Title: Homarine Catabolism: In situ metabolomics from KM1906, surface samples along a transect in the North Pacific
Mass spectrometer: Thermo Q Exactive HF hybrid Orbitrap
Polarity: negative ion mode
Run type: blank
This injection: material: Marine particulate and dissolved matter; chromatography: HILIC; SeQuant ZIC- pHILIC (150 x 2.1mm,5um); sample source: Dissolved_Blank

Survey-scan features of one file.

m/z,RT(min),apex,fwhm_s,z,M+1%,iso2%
132.056,6.97,2.8e5,18,-,-,-
157.051,6.97,9.3e4,7,-,-,-
118.040,6.97,8.0e4,9,-,-,-
206.046,6.97,7.7e4,28,-,-,-
212.134,6.99,1.2e5,13,-,-,-
258.044,6.99,6.0e4,10,-,-,-
112.998,6.99,4.4e4,9,-,-,-
82.040,7.00,2.9e5,7,-,-,-
123.055,7.00,1.6e5,7,-,-,-
186.078,7.00,7.3e4,9,-,-,-
146.024,7.00,7.0e4,17,-,-,-
100.039,7.00,6.6e4,4,-,-,-
87.008,7.00,6.3e4,49,-,-,-
108.019,7.00,5.4e4,10,-,-,-
93.017,7.00,4.5e4,15,-,-,-
82.029,7.02,2.8e5,10,-,-,-
92.024,7.02,2.6e5,8,-,-,-
145.051,7.02,2.5e5,9,-,-,-
65.013,7.02,1.8e5,6,-,-,-
86.024,7.02,1.8e5,6,-,-,-
148.051,7.02,1.6e5,9,-,-,-
120.056,7.02,1.5e5,17,-,-,-
81.045,7.02,1.2e5,6,-,-,-
95.024,7.02,1.0e5,6,-,-,-
216.921,7.02,8.2e4,21,-,-,-
227.050,7.02,6.7e4,11,-,-,-
95.028,7.03,4.7e4,6,-,-,-
156.954,7.05,7.8e4,30,-,-,-
146.097,7.05,6.3e4,8,-,-,-
115.033,7.05,5.9e4,6,-,-,-
234.932,7.08,1.4e5,65,-,-,-
197.999,7.08,1.2e5,13,-,-,-
135.970,7.08,1.2e5,80,-,-,-
117.018,7.08,8.3e4,28,-,-,-
88.003,7.08,6.7e4,18,-,-,-
128.034,7.08,5.5e4,10,-,-,-
354.866,7.08,5.4e4,9,-,-,-
122.975,7.08,5.0e4,17,-,-,-
166.957,7.09,7.1e4,17,-,-,-
300.904,7.09,7.0e4,30,-,-,-
127.039,7.09,5.6e4,6,-,-,-
162.959,7.11,1.1e5,32,-,-,-
188.939,7.12,9.9e4,26,-,-,-
311.902,7.12,9.1e4,29,-,-,-
123.860,7.12,4.3e4,6,-,-,-
332.884,7.14,1.0e5,20,-,-,-
121.051,7.14,9.7e4,5,-,-,-
170.996,7.14,9.4e4,72,-,-,-
115.003,7.14,6.1e4,7,-,-,-
94.029,7.14,5.7e4,6,-,-,-
99.044,7.14,5.1e4,13,-,-,-
136.936,7.14,4.2e4,10,-,-,-
216.921,7.15,8.8e4,9,-,-,-
138.066,7.15,8.2e4,7,-,-,-
293.891,7.15,7.0e4,9,-,-,-
249.970,7.15,5.8e4,19,-,-,-
227.202,7.15,5.1e4,9,-,-,-
68.013,7.17,1.5e5,6,-,-,-
111.055,7.17,1.2e5,4,-,-,-
159.067,7.17,8.9e4,14,-,-,-
109.941,7.18,8.3e4,15,-,-,-
228.932,7.18,7.3e4,15,-,-,-
212.131,7.20,1.2e5,15,-,-,-
195.939,7.20,7.6e4,16,-,-,-
370.869,7.21,6.9e4,22,-,-,-
93.017,7.21,5.9e4,7,-,-,-
61.036,7.23,7.8e4,26,-,-,-
145.051,7.26,1.8e5,3,-,-,-
169.098,7.26,1.1e5,52,-,-,-
131.035,7.26,1.0e5,10,-,-,-
122.071,7.28,6.6e4,43,-,-,-
171.102,7.28,4.4e4,7,-,-,-
214.018,7.29,2.5e5,19,-,-,-
166.050,7.29,6.9e4,13,-,-,-
206.163,7.29,6.5e4,13,-,-,-
130.040,7.31,8.8e4,14,-,-,-
178.996,7.31,7.2e4,18,-,-,-
133.050,7.31,6.1e4,14,-,-,-
254.907,7.31,5.4e4,16,-,-,-
113.023,7.31,3.5e4,9,-,-,-
114.019,7.33,1.7e5,7,-,-,-
161.045,7.35,5.2e4,15,-,-,-
258.921,7.37,7.2e4,22,-,-,-
146.024,7.37,5.9e4,12,-,-,-
63.961,7.37,5.3e4,27,-,-,-
227.202,7.37,4.0e4,6,-,-,-
131.035,7.38,8.8e4,5,-,-,-
115.003,7.38,8.0e4,26,-,-,-
122.035,7.38,7.9e4,6,-,-,-
61.037,7.38,6.6e4,15,-,-,-
97.040,7.38,5.1e4,7,-,-,-
120.056,7.40,1.3e5,8,-,-,-
123.836,7.40,4.2e4,6,-,-,-
159.067,7.41,7.6e4,5,-,-,-
283.630,7.41,5.7e4,8,-,-,-
175.062,7.41,5.0e4,10,-,-,-
238.128,7.43,6.1e4,8,-,-,-
135.035,7.44,8.3e4,40,-,-,-
284.268,7.44,5.5e4,5,-,-,-
147.067,7.44,5.2e4,6,-,-,-
82.960,7.44,5.0e4,13,-,-,-
114.019,7.46,2.1e5,17,-,-,-
102.055,7.46,1.9e5,234,-,-,-
346.957,7.46,1.5e5,24,-,-,-
212.133,7.46,1.2e5,44,-,-,-
99.044,7.46,6.0e4,21,-,-,-
146.097,7.47,6.5e4,29,-,-,-
195.906,7.47,5.3e4,10,-,-,-
174.987,7.50,2.0e5,19,-,-,-
112.998,7.50,7.3e4,15,-,-,-
227.048,7.50,6.9e4,16,-,-,-
164.035,7.52,1.2e5,33,-,-,-
206.046,7.52,6.9e4,13,-,-,-
131.083,7.54,1.5e5,19,-,-,-
206.163,7.54,6.4e4,31,-,-,-
157.086,7.54,3.8e4,17,-,-,-
143.071,7.55,6.5e4,32,-,-,-
173.994,7.57,2.6e5,25,-,-,-
107.043,7.57,9.8e4,14,-,-,-
128.034,7.57,8.3e4,36,-,-,-
172.007,7.57,6.0e4,5,-,-,-
146.024,7.57,5.0e4,10,-,-,-
118.040,7.58,1.3e5,16,-,-,-
121.051,7.58,1.1e5,14,-,-,-
130.040,7.58,9.6e4,20,-,-,-
133.051,7.58,8.2e4,8,-,-,-
157.051,7.58,7.8e4,19,-,-,-
152.986,7.60,1.3e5,18,-,-,-
194.973,7.60,1.3e5,27,-,-,-
424.934,7.60,7.7e4,14,-,-,-
144.066,7.60,6.5e4,14,-,-,-
100.039,7.61,6.1e4,14,-,-,-
95.024,7.63,6.4e4,26,-,-,-
88.003,7.63,6.4e4,50,-,-,-
254.907,7.63,6.3e4,6,-,-,-
173.961,7.63,6.1e4,7,-,-,-
79.956,7.63,4.4e4,9,-,-,-
92.024,7.64,1.6e5,7,-,-,-
163.062,7.64,1.2e5,11,-,-,-
103.039,7.64,1.0e5,18,-,-,-
110.035,7.64,9.7e4,22,-,-,-
65.997,7.64,9.1e4,8,-,-,-
138.066,7.64,7.9e4,8,-,-,-
96.008,7.64,6.1e4,6,-,-,-
136.936,7.66,5.5e4,20,-,-,-
249.970,7.66,5.3e4,16,-,-,-
157.086,7.67,5.3e4,8,-,-,-
74.024,7.67,4.8e4,8,-,-,-
61.115,7.69,1.9e5,69,-,-,-
203.488,7.69,4.6e4,7,-,-,-
61.036,7.70,8.3e4,6,-,-,-
358.881,7.72,5.4e4,5,-,-,-
94.997,7.72,4.2e4,9,-,-,-
168.050,7.75,9.8e4,35,-,-,-
211.912,7.77,2.9e5,5,-,-,-
195.906,7.78,7.7e4,15,-,-,-
136.051,7.80,9.8e4,8,-,-,-
137.986,7.83,2.2e5,29,-,-,-
188.093,7.83,8.7e4,25,-,-,-
206.101,7.83,8.6e4,16,-,-,-
125.035,7.83,7.7e4,12,-,-,-
111.019,7.83,7.4e4,18,-,-,-
146.024,7.84,5.7e4,7,-,-,-
294.889,7.86,7.5e4,32,-,-,-
61.001,7.88,2.8e5,8,-,-,-
169.086,7.88,4.9e4,6,-,-,-
219.175,7.89,4.4e4,8,-,-,-
272.883,7.91,6.5e4,13,-,-,-
103.998,7.92,1.7e5,165,-,-,-
94.931,7.92,6.0e4,16,-,-,-
293.891,7.95,1.2e5,19,-,-,-
117.928,7.95,7.1e4,32,-,-,-
254.907,7.97,9.5e4,21,-,-,-
63.961,7.99,6.6e4,7,-,-,-
146.097,7.99,5.7e4,15,-,-,-
61.998,8.00,2.8e5,63,-,-,-
212.240,8.00,8.4e4,5,-,-,-
111.019,8.00,8.2e4,39,-,-,-
135.035,8.00,7.8e4,45,-,-,-
414.876,8.00,7.6e4,26,-,-,-
93.017,8.00,7.0e4,24,-,-,-
283.630,8.00,6.7e4,36,-,-,-
394.859,8.02,5.8e4,7,-,-,-
157.011,8.05,8.8e4,17,-,-,-
61.036,8.05,7.8e4,48,-,-,-
72.992,8.05,7.0e4,15,-,-,-
115.003,8.05,5.9e4,18,-,-,-
256.915,8.05,5.5e4,14,-,-,-
108.056,8.07,5.1e4,6,-,-,-
82.040,8.08,2.3e5,11,-,-,-
99.019,8.08,1.0e5,28,-,-,-
93.019,8.08,9.0e4,7,-,-,-
258.921,8.08,8.6e4,31,-,-,-
96.008,8.08,8.0e4,11,-,-,-
298.914,8.08,7.1e4,24,-,-,-
196.936,8.08,6.0e4,27,-,-,-
61.001,8.10,2.7e5,8,-,-,-
212.134,8.10,1.1e5,8,-,-,-
131.035,8.11,2.0e5,12,-,-,-
65.997,8.11,1.3e5,9,-,-,-
189.078,8.11,8.8e4,14,-,-,-
136.051,8.13,2.6e5,7,-,-,-
111.055,8.13,2.4e5,9,-,-,-
68.013,8.13,2.3e5,9,-,-,-
82.029,8.13,2.2e5,10,-,-,-
105.045,8.13,2.2e5,8,-,-,-
138.066,8.13,1.9e5,9,-,-,-
95.024,8.13,1.9e5,20,-,-,-
134.035,8.13,1.8e5,15,-,-,-
86.024,8.13,1.6e5,19,-,-,-
81.045,8.13,1.5e5,11,-,-,-
149.046,8.13,9.1e4,9,-,-,-
198.078,8.13,9.0e4,10,-,-,-
74.024,8.13,8.5e4,16,-,-,-
173.082,8.13,7.7e4,9,-,-,-
177.078,8.13,7.5e4,14,-,-,-
112.998,8.13,7.4e4,29,-,-,-
93.019,8.15,5.9e4,6,-,-,-
123.834,8.15,4.7e4,18,-,-,-
144.056,8.16,7.0e4,16,-,-,-
336.327,8.16,6.3e4,10,-,-,-
117.928,8.16,5.0e4,7,-,-,-
212.018,8.18,1.4e5,31,-,-,-
61.037,8.18,5.9e4,11,-,-,-
87.008,8.18,5.5e4,9,-,-,-
154.087,8.19,6.4e4,7,-,-,-
333.860,8.21,8.5e4,17,-,-,-
244.029,8.21,6.9e4,14,-,-,-
63.961,8.21,4.7e4,11,-,-,-
228.050,8.21,4.7e4,5,-,-,-
358.881,8.22,5.8e4,14,-,-,-
176.904,8.22,4.6e4,9,-,-,-
212.132,8.24,1.3e5,27,-,-,-
253.884,8.24,1.3e5,22,-,-,-
182.825,8.24,1.0e5,13,-,-,-
227.045,8.24,9.6e4,45,-,-,-
215.083,8.24,5.4e4,6,-,-,-
255.882,8.25,1.3e5,22,-,-,-
212.240,8.25,1.1e5,12,-,-,-
180.827,8.25,6.4e4,7,-,-,-
408.839,8.27,8.2e4,22,-,-,-
93.019,8.29,4.5e4,8,-,-,-
138.066,8.30,1.4e5,8,-,-,-
98.024,8.30,1.2e5,25,-,-,-
410.837,8.30,1.0e5,15,-,-,-
163.896,8.32,5.8e4,19,-,-,-
92.024,8.33,3.0e5,12,-,-,-
148.051,8.33,2.6e5,8,-,-,-
136.051,8.33,2.4e5,7,-,-,-
82.029,8.33,1.9e5,13,-,-,-
133.051,8.33,1.7e5,7,-,-,-
186.078,8.33,1.7e5,5,-,-,-
122.035,8.33,1.7e5,6,-,-,-
150.066,8.33,1.7e5,10,-,-,-
159.067,8.33,1.7e5,6,-,-,-
124.051,8.33,1.5e5,10,-,-,-
65.997,8.33,1.4e5,9,-,-,-
147.067,8.33,1.3e5,17,-,-,-
177.078,8.33,1.1e5,14,-,-,-
162.067,8.33,1.0e5,8,-,-,-
108.019,8.33,9.7e4,8,-,-,-
125.035,8.33,9.2e4,29,-,-,-
256.879,8.33,7.4e4,14,-,-,-
93.008,8.33,7.1e4,10,-,-,-
157.086,8.33,5.1e4,8,-,-,-
87.008,8.35,5.8e4,14,-,-,-
206.163,8.35,5.8e4,8,-,-,-
115.003,8.35,5.2e4,8,-,-,-
283.630,8.37,6.6e4,15,-,-,-
169.098,8.37,6.0e4,52,-,-,-
72.992,8.38,6.8e4,12,-,-,-
358.881,8.38,6.4e4,5,-,-,-
110.035,8.40,1.4e5,10,-,-,-
146.024,8.41,6.8e4,6,-,-,-
221.155,8.41,6.5e4,34,-,-,-
96.056,8.41,6.1e4,6,-,-,-
175.021,8.43,1.1e5,18,-,-,-
143.071,8.43,6.6e4,29,-,-,-
166.050,8.46,6.7e4,10,-,-,-
146.097,8.46,6.4e4,19,-,-,-
95.028,8.46,6.0e4,24,-,-,-
212.236,8.48,2.1e5,6,-,-,-
94.029,8.48,1.3e5,24,-,-,-
122.071,8.48,7.8e4,27,-,-,-
100.039,8.48,5.7e4,18,-,-,-
157.051,8.49,2.9e5,7,-,-,-
121.051,8.49,2.6e5,5,-,-,-
171.067,8.49,2.4e5,7,-,-,-
175.062,8.49,1.7e5,7,-,-,-
189.078,8.49,1.5e5,6,-,-,-
146.071,8.49,1.3e5,7,-,-,-
173.046,8.49,1.1e5,7,-,-,-
137.035,8.49,9.8e4,39,-,-,-
188.093,8.49,6.4e4,31,-,-,-
298.914,8.49,4.2e4,6,-,-,-
199.170,8.51,7.9e4,45,-,-,-
138.019,8.52,2.7e5,38,-,-,-
212.241,8.52,8.4e4,7,-,-,-
170.996,8.54,1.2e5,11,-,-,-
115.003,8.56,5.3e4,8,-,-,-
129.018,8.56,5.1e4,11,-,-,-
154.087,8.56,5.0e4,20,-,-,-
479.977,8.57,4.9e4,6,-,-,-
401.999,8.59,1.1e5,25,-,-,-
136.936,8.59,6.5e4,24,-,-,-
293.176,8.60,7.8e4,17,-,-,-
206.163,8.60,5.6e4,6,-,-,-
414.876,8.62,6.4e4,20,-,-,-
436.858,8.62,5.5e4,11,-,-,-
122.035,8.64,9.8e4,7,-,-,-
111.055,8.64,9.4e4,11,-,-,-
93.008,8.64,6.0e4,8,-,-,-
61.001,8.65,2.6e5,9,-,-,-
162.067,8.65,6.1e4,5,-,-,-
366.036,8.65,5.7e4,10,-,-,-
124.121,8.67,1.9e5,17,-,-,-
210.932,8.67,6.7e4,13,-,-,-
227.202,8.67,5.4e4,9,-,-,-
94.931,8.68,7.6e4,50,-,-,-
336.327,8.68,5.4e4,10,-,-,-
165.981,8.70,2.6e5,19,-,-,-
122.071,8.71,6.4e4,7,-,-,-
178.962,8.71,5.7e4,12,-,-,-
298.914,8.74,5.5e4,11,-,-,-
206.046,8.76,1.0e5,70,-,-,-
113.060,8.76,7.9e4,37,-,-,-
167.997,8.78,2.4e5,19,-,-,-
133.051,8.79,7.9e4,12,-,-,-
79.956,8.81,6.1e4,7,-,-,-
138.989,8.82,7.6e4,17,-,-,-
117.018,8.82,7.5e4,16,-,-,-
157.086,8.82,5.0e4,8,-,-,-
165.040,8.82,4.9e4,16,-,-,-
239.140,8.84,8.0e4,18,-,-,-
283.630,8.86,7.0e4,34,-,-,-
61.969,8.86,6.3e4,11,-,-,-
96.969,8.86,6.1e4,10,-,-,-
92.049,8.87,2.0e5,69,-,-,-
139.982,8.87,1.4e5,18,-,-,-
212.132,8.87,1.4e5,17,-,-,-
254.907,8.87,8.2e4,30,-,-,-
146.097,8.87,7.2e4,15,-,-,-
159.968,8.87,6.9e4,14,-,-,-
293.176,8.87,5.4e4,11,-,-,-
312.012,8.87,4.8e4,16,-,-,-
123.787,8.87,4.7e4,21,-,-,-
63.961,8.87,4.5e4,11,-,-,-
120.959,8.89,1.2e5,14,-,-,-
389.930,8.89,7.6e4,11,-,-,-
195.906,8.89,7.5e4,38,-,-,-
143.071,8.89,5.6e4,24,-,-,-
311.952,8.90,9.0e4,15,-,-,-
112.998,8.90,7.6e4,29,-,-,-
156.951,8.90,6.9e4,24,-,-,-
135.035,8.90,6.6e4,12,-,-,-
146.024,8.90,6.3e4,9,-,-,-
128.034,8.90,5.1e4,14,-,-,-
212.241,8.92,1.2e5,21,-,-,-
61.036,8.92,8.0e4,20,-,-,-
88.003,8.93,6.6e4,41,-,-,-
94.029,8.93,6.3e4,9,-,-,-
127.075,8.95,1.2e5,22,-,-,-
473.283,8.95,7.1e4,18,-,-,-
95.024,8.97,1.1e5,10,-,-,-
227.046,8.97,1.0e5,34,-,-,-
171.066,8.98,2.0e5,16,-,-,-
117.928,8.98,9.1e4,8,-,-,-
414.877,8.98,6.4e4,16,-,-,-
123.831,8.98,5.3e4,10,-,-,-
61.998,9.01,2.3e5,11,-,-,-
116.034,9.01,1.0e5,9,-,-,-
272.883,9.01,4.8e4,15,-,-,-
164.035,9.03,8.5e4,18,-,-,-
156.951,9.03,5.6e4,6,-,-,-
61.001,9.05,2.5e5,10,-,-,-
71.013,9.08,7.0e4,17,-,-,-
93.017,9.08,5.3e4,36,-,-,-
100.039,9.08,5.2e4,10,-,-,-
92.024,9.09,2.8e5,8,-,-,-
82.040,9.09,2.7e5,7,-,-,-
65.013,9.09,2.7e5,11,-,-,-
133.051,9.09,2.4e5,10,-,-,-
163.062,9.09,2.1e5,7,-,-,-
110.035,9.09,1.7e5,12,-,-,-
111.055,9.09,1.4e5,21,-,-,-
173.083,9.09,1.3e5,10,-,-,-
107.024,9.09,1.3e5,8,-,-,-
235.921,9.09,1.2e5,17,-,-,-
114.019,9.09,9.3e4,30,-,-,-
97.040,9.09,8.6e4,14,-,-,-
74.024,9.09,6.6e4,25,-,-,-
146.097,9.11,7.5e4,18,-,-,-
221.154,9.11,5.6e4,10,-,-,-
212.017,9.13,1.4e5,44,-,-,-
99.019,9.13,8.2e4,35,-,-,-
99.044,9.13,5.9e4,21,-,-,-
136.051,9.17,2.9e5,5,-,-,-
118.040,9.17,2.9e5,11,-,-,-
121.051,9.17,2.7e5,10,-,-,-
134.035,9.17,2.6e5,13,-,-,-
